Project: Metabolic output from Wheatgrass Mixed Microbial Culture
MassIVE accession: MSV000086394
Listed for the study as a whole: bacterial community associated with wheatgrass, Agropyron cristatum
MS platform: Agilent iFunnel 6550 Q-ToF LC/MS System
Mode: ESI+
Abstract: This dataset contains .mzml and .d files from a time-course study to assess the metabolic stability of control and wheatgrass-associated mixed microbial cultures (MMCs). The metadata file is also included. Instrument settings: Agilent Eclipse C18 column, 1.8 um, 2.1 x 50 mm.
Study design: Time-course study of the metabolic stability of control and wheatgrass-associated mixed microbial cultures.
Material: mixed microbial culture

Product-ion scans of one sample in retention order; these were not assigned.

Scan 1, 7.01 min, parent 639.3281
MINOR (up to 10%): [79.0188 102.0329 108.0536 178.0892 196.0964 263.1219 283.1497 294.1356 305.1357 307.1494 367.1700 370.1855 381.1827 490.2164 535.2468 607.2927]
INTERMEDIATE (10 to 50%): [166.0899 195.0976 208.1005 217.0801 249.1071 250.1078 261.1072 281.1335 293.1324 310.1479 325.1577 338.1642 369.1848 413.2085 534.2471 639.3292]
DOMINANT (over 50%): [165.0880 177.0879 207.0989 337.1594]

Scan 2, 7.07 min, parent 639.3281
MINOR (up to 10%): [217.0821 241.1380 250.1142 255.2258 277.1242 307.1458 308.1350 396.1576 406.1426 491.2178 575.2819]
INTERMEDIATE (10 to 50%): [80.0552 85.1009 139.0622 163.0667 178.0888 189.0572 195.0989 198.0974 207.0984 208.0991 249.1035 263.1231 293.1297 294.1382 311.1478 338.1624 343.0204 367.1671 427.1693 448.3580 502.2206]
DOMINANT (over 50%): [165.0894 177.0873 337.1577 369.1812]

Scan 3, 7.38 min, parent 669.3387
MINOR (up to 10%): [70.0129 96.0430 161.0402 165.0886 173.0508 195.1003 208.1030 231.0985 262.1064 279.1145 283.1500 289.0652 323.1450 325.1568 370.1859 410.2064 462.9218 467.1960 499.2245 534.2460 545.2655 639.3348 640.3244]
INTERMEDIATE (10 to 50%): [185.0540 207.0973 217.0798 249.1081 261.1054 263.1202 294.1332 338.1625 369.1835 607.3027]
DOMINANT (over 50%): [177.0872 293.1327 337.1588]

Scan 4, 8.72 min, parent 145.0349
MINOR (up to 10%): [51.0211 56.9639 60.9849 63.0215 64.9264 65.0021 78.9982 82.9906 91.0546 92.0269 99.0039]
INTERMEDIATE (10 to 50%): [55.9339 65.0384 90.9874]
DOMINANT (over 50%): [62.9826 64.9773]

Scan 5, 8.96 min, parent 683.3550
MINOR (up to 10%): [177.0874 339.1627]
INTERMEDIATE (10 to 50%): [338.1614 369.1851]
DOMINANT (over 50%): [337.1581]

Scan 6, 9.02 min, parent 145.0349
MINOR (up to 10%): [51.0223 55.0536 56.9422 62.9275 64.9268 68.9339 78.9975 80.9913 90.9863 91.0554 92.9837 99.0035]
INTERMEDIATE (10 to 50%): [60.9874]
DOMINANT (over 50%): [62.9813 64.9775]

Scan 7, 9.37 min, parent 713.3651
MINOR (up to 10%): [52.9980 71.0101 80.9474 99.0109 108.0225 111.0184 119.0845 140.0683 189.1283 230.1321 261.1066 262.1096 264.1011 273.0994 275.2361 293.1248 293.1493 295.0934 306.1375 339.1763 359.1845 399.1952 400.1977 413.2112 464.5165 587.2767 651.3271 653.3351]
INTERMEDIATE (10 to 50%): [207.0990 305.1315 307.1476 338.1610 368.1709 369.1809]
DOMINANT (over 50%): [337.1591 367.1687]

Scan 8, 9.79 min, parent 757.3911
MINOR (up to 10%): [351.1716 443.2203 665.3403]
INTERMEDIATE (10 to 50%): [178.0903 213.0847 221.1128 251.1254 253.1385 254.1615 280.1402 283.1506 293.1339 305.1328 307.1482 310.1488 338.1625 349.1569 368.1738 369.1851 381.1815 383.1996 399.1935 413.2118 414.2147 590.2753 663.3218 695.3524 696.3480 697.3657 698.3702 727.3801]
DOMINANT (over 50%): [177.0887 207.0985 337.1580 367.1700 757.3922]

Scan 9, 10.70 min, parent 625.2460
MINOR (up to 10%): [73.0442 82.9461 83.0828 86.0599 102.0358 108.0424 109.0256 115.0875 177.0856 187.0663 195.1170 195.8479 220.9312 255.1581 281.7399 293.1273 306.2274 354.8611 369.1378 369.9398 416.5045 432.7339 433.2471 486.2745 541.2047]
INTERMEDIATE (10 to 50%): [98.0703 130.0570 196.0645 282.1027 367.1358 368.1377 453.1708 454.1748 486.2589]
DOMINANT (over 50%): [195.0637 281.0978]

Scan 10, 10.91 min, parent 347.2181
INTERMEDIATE (10 to 50%): [80.9459 91.0556 102.1287 103.0545 110.0169 121.0268 133.0315 156.0915 158.8840 171.1159 172.0177 199.0396 203.0827 215.0123 224.0160 272.1062 291.8062]
DOMINANT (over 50%): [55.0531 67.0174 84.9598 91.0263 96.9931 102.0335 108.0479 114.0346 139.0541 140.9132 147.1111 151.0112 174.8799 175.0072 177.0572 195.0771 206.1074 223.0606 249.9541]

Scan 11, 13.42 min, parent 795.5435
DOMINANT (over 50%): [795.5435]

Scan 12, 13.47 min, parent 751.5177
MINOR (up to 10%): [569.3134]
DOMINANT (over 50%): [751.5173]
